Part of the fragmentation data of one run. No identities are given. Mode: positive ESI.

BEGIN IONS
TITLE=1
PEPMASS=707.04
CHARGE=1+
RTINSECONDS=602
115.15 45
133.23 56
140.66 40
173.54 364
179.65 42
183.28 46
200.33 46
253.60 41
288.58 999
289.58 176
292.00 40
671.94 69
706.99 102
707.15 43
END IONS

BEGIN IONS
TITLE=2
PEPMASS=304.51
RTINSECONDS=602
81.15 44
111.15 65
113.17 999
114.18 45
177.30 44
181.34 86
185.28 44
209.36 70
237.38 129
245.36 67
255.41 449
269.44 82
304.53 65
304.57 81
END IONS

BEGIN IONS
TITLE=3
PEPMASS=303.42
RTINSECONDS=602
113.17 726
169.27 155
173.55 192
201.29 173
203.31 203
225.35 154
229.35 206
243.34 182
243.38 362
245.36 432
285.43 176
303.42 175
303.46 999
303.50 229
END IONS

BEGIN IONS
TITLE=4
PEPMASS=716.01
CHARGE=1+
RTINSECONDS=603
95.14 29
107.19 29
119.20 26
121.22 34
146.84 32
146.85 27
171.09 25
173.54 42
183.28 27
288.58 999
289.58 238
290.59 29
621.88 26
700.00 27
END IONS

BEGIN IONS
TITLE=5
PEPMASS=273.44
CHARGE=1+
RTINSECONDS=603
69.10 112
95.18 107
97.16 156
121.22 144
135.25 131
139.25 422
145.25 167
163.27 431
167.27 351
181.30 150
191.30 359
209.32 610
227.35 999
241.38 118
END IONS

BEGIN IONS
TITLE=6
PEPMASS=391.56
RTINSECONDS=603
149.17 999
173.27 341
253.37 168
271.40 215
274.46 519
299.42 183
299.46 168
313.45 174
331.48 224
357.52 167
359.51 218
375.55 250
391.56 503
391.60 257
END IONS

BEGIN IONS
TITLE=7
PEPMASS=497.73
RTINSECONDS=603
81.15 69
85.15 75
89.13 126
93.16 132
105.17 67
119.20 91
133.20 102
133.23 99
147.26 98
289.50 143
290.51 69
321.56 88
449.63 101
497.65 999
END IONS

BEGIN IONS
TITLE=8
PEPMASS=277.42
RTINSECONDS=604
57.13 303
69.14 76
73.10 49
157.26 70
171.29 49
171.31 999
173.54 75
203.31 81
217.30 60
217.34 96
245.36 66
277.42 136
277.45 76
277.49 63
END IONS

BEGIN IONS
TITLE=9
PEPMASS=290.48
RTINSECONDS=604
88.16 39
106.19 29
139.25 73
145.25 34
163.27 92
167.27 61
191.30 75
195.33 34
209.32 215
227.35 233
241.38 170
272.56 54
290.54 32
290.58 999
END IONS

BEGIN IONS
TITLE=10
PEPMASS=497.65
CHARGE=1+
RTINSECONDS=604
81.15 74
85.15 101
89.13 166
93.16 138
105.17 87
119.20 104
133.20 96
133.23 121
147.26 107
289.50 165
290.51 70
321.56 74
449.63 152
497.65 999
END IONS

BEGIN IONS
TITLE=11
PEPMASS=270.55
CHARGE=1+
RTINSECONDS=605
57.13 98
58.12 71
70.13 23
71.16 57
85.19 26
88.16 162
95.18 22
119.20 22
161.29 26
171.29 27
189.31 37
207.34 58
230.48 272
270.55 999
END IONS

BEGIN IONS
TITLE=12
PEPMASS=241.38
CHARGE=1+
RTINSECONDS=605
95.18 257
97.16 391
121.22 358
125.18 295
135.25 213
139.25 950
145.25 348
149.24 213
163.27 642
167.27 618
181.30 330
191.30 645
209.32 999
227.35 605
END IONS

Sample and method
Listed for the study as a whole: Synechococcus, environmental samples
MS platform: Orbitrap ID-X
Run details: method: Orbitrap ID-X, positive mode, MS2; extract: PPL solid-phase extraction
Data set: DOM Interlab-LCMS 2021 - lab13
Accession: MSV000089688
